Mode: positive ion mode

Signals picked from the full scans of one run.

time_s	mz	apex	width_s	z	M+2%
5	102.950	4.1e0	3	-	-
5	128.956	2.7e1	13	-	-
7	160.998	9.4e0	3	-	-
8	143.966	2.1e1	4	-	-
8	142.966	1.7e1	9	-	-
9	130.973	2.8e1	9	-	-
9	102.956	4.1e0	5	-	-
10	102.095	2.1e1	6	-	-
10	174.035	5.1e0	4	-	-
11	100.941	5.1e0	6	-	-
12	118.948	1.1e1	7	-	-
13	155.011	3.0e1	9	-	-
13	281.057	5.1e0	7	-	-
14	145.949	2.1e1	4	-	-
14	159.964	7.1e0	5	-	-
15	117.939	1.5e1	4	-	-
15	111.967	4.1e0	3	-	-
15	130.972	2.8e1	6	-	-
16	100.934	6.1e0	5	-	-
16	139.030	4.1e0	7	-	-
16	128.959	2.0e1	4	-	-
16	107.075	7.1e0	4	-	-
17	142.972	1.5e1	4	-	-
17	159.977	8.6e0	5	-	-
18	114.978	8.8e0	4	-	-
18	101.975	5.1e0	4	-	-
18	102.019	4.1e0	5	-	-
18	185.993	2.4e1	7	-	-
19	144.966	4.1e0	3	-	-
20	221.065	4.1e0	4	-	-
20	223.062	3.1e0	4	-	-
21	111.977	8.1e0	6	-	-
21	107.071	5.1e0	3	-	-
21	111.028	5.1e0	4	-	-
22	158.966	4.3e1	15	-	-
22	114.973	9.3e0	9	-	-
22	184.993	5.1e0	4	-	-
23	100.510	4.1e0	5	-	-
23	117.938	1.9e1	5	-	-
23	135.950	1.1e1	6	-	-
25	128.959	2.0e1	5	-	-
25	106.996	7.1e0	2	-	-
25	241.899	6.1e0	3	-	-
25	140.995	5.1e0	7	-	-
25	186.961	1.7e1	4	-	-
25	111.033	4.1e0	3	-	-
27	143.966	1.8e1	5	-	-
27	100.937	5.5e0	3	-	-
30	103.094	3.2e0	4	-	-
30	117.937	1.2e1	5	-	-
32	143.961	2.4e1	4	-	-
32	145.936	1.4e1	8	-	-
33	201.013	1.2e1	4	-	-
33	149.959	8.1e0	5	-	-
34	139.969	1.6e1	13	-	-
34	135.948	1.1e1	3	-	-
35	156.009	6.1e0	6	-	-
36	107.073	5.1e0	3	-	-
37	155.010	2.8e1	9	-	-
38	128.959	2.3e1	8	-	-
38	146.952	7.1e0	5	-	-
38	102.095	1.6e1	9	-	-
38	201.021	8.1e0	6	-	-
39	117.942	1.6e1	15	-	-
39	118.949	1.4e1	3	-	-
39	142.971	1.4e1	4	-	-
39	111.019	4.1e0	2	-	-
39	179.070	4.1e0	4	-	-
40	135.952	1.4e1	3	-	-
42	115.996	2.0e1	3	-	-
42	453.904	1.5e1	3	-	-
43	412.936	4.4e1	3	-	-
43	189.106	4.3e1	4	-	-
43	100.029	3.8e1	4	-	-
43	300.913	3.3e1	3	-	-
43	105.007	3.3e1	4	-	-
43	215.924	3.1e1	4	-	-
43	525.915	2.5e1	3	-	-
43	133.004	2.2e1	3	-	-
43	123.045	4.2e1	4	-	-
45	474.829	3.5e1	3	-	-
50	287.135	9.1e0	3	-	-
51	131.060	3.4e1	3	-	-
51	777.908	7.1e0	3	-	-
52	114.980	9.1e0	5	-	-
53	116.049	2.6e1	2	-	-
54	605.015	1.1e1	3	-	-
55	427.102	4.1e1	3	-	-
55	111.048	3.5e1	2	-	-
56	161.099	3.5e1	3	-	-
56	1048.315	4.1e1	3	-	-
56	1227.378	3.7e1	2	-	-
56	1080.289	3.6e1	3	-	-
56	740.189	3.1e1	3	-	-
56	115.043	2.7e1	6	-	-
57	542.140	3.9e1	3	-	-
57	184.078	1.6e1	5	-	-
58	134.051	3.1e1	6	-	-
58	836.144	3.9e1	3	-	-
58	1201.245	3.1e1	3	-	-
59	264.032	2.8e1	3	-	-
59	455.025	1.7e1	5	-	-
59	744.097	1.1e1	4	-	-
60	531.069	3.3e1	4	-	-
60	321.980	2.2e1	5	-	-
60	285.927	9.6e0	4	-	-
60	247.044	2.7e1	5	-	-
60	277.032	1.8e1	3	-	-
60	874.097	1.8e1	4	-	-
60	861.106	1.3e1	3	-	-
60	392.038	8.1e0	4	-	-
62	102.095	1.4e1	6	-	-
62	212.856	8.1e0	3	-	-
63	113.966	2.0e1	7	-	-
63	183.973	4.1e0	4	-	-
63	231.005	1.1e1	3	-	-
63	172.980	5.1e0	5	-	-
64	134.044	1.0e1	5	-	-
64	233.957	7.2e0	3	-	-
66	185.014	3.1e1	7	-	-
66	131.041	5.1e0	4	-	-
66	205.960	3.0e1	4	-	-
66	145.963	4.8e0	3	-	-
67	102.097	1.3e1	5	-	-
67	305.141	8.1e0	4	-	-
67	315.923	9.1e0	4	-	-
67	187.989	5.1e0	4	-	-
68	143.963	6.1e0	6	-	-
68	139.042	1.8e1	5	-	-
68	362.015	1.5e1	5	-	-
68	104.071	4.1e0	5	-	-
69	120.066	4.1e0	5	-	-
69	285.919	4.1e0	7	-	-
69	139.991	4.1e0	6	-	-
70	157.019	1.8e1	8	-	-
70	115.044	1.5e1	8	-	-
70	378.022	8.4e0	4	-	-
70	282.946	5.1e0	6	-	-
71	129.043	8.1e0	4	-	-
71	277.038	1.7e1	5	-	-
71	158.970	1.6e1	4	-	-
72	514.164	7.1e0	3	-	-
72	115.973	6.1e0	5	-	-
73	113.970	3.1e1	9	-	-
73	189.049	1.7e1	5	-	-
73	338.111	5.1e0	4	-	-
73	177.041	4.1e0	3	-	-
74	107.074	8.1e0	4	-	-
74	138.062	5.8e0	3	-	-
75	193.934	9.1e0	4	-	-
76	127.046	1.1e1	6	-	-
76	136.064	9.1e0	4	-	-
76	346.961	8.1e0	3	-	-
76	139.968	4.1e0	3	-	-
76	145.969	1.6e1	7	-	-
77	189.046	1.4e1	8	-	-
77	158.973	1.4e1	4	-	-
77	133.061	5.1e0	4	-	-
77	102.098	1.6e1	8	-	-
77	101.027	1.5e1	3	-	-
77	223.078	6.1e0	4	-	-
77	171.041	5.1e0	4	-	-
78	115.040	1.3e1	5	-	-
78	273.982	1.2e1	5	-	-
78	744.119	6.1e0	3	-	-
78	169.999	9.2e0	3	-	-
78	279.033	6.1e0	4	-	-
79	155.010	2.2e1	8	-	-
79	152.060	1.7e1	3	-	-
80	161.099	3.0e1	2	-	-
80	143.965	1.0e1	7	-	-
80	158.968	2.2e1	5	-	-
80	157.018	1.7e1	3	-	-
80	142.965	6.6e0	4	-	-
81	138.061	6.1e0	5	-	-
81	173.016	4.1e0	4	-	-
81	128.955	1.5e1	4	-	-
82	130.976	1.5e1	7	-	-
82	222.072	1.5e1	3	-	-
83	148.067	1.6e1	4	-	-
83	143.043	1.9e1	6	-	-
83	125.032	1.6e1	5	-	-
83	115.970	4.1e0	4	-	-
84	158.964	1.5e1	3	-	-
84	134.046	6.1e0	6	-	-
85	104.112	1.7e1	7	-	-
85	102.059	6.1e0	6	-	-
85	192.028	4.1e0	4	-	-
85	104.057	2.2e1	5	-	-
86	269.978	2.5e1	5	-	-
86	115.041	7.1e0	3	-	-
86	434.952	7.1e0	3	-	-
86	127.043	9.1e0	6	-	-
86	142.970	7.6e0	4	-	-
87	125.024	2.1e1	2	-	-
87	189.044	1.9e1	5	-	-
88	187.038	1.3e1	5	-	-
88	123.017	2.1e1	5	-	-
88	107.075	6.1e0	4	-	-
89	405.995	4.2e1	3	-	-
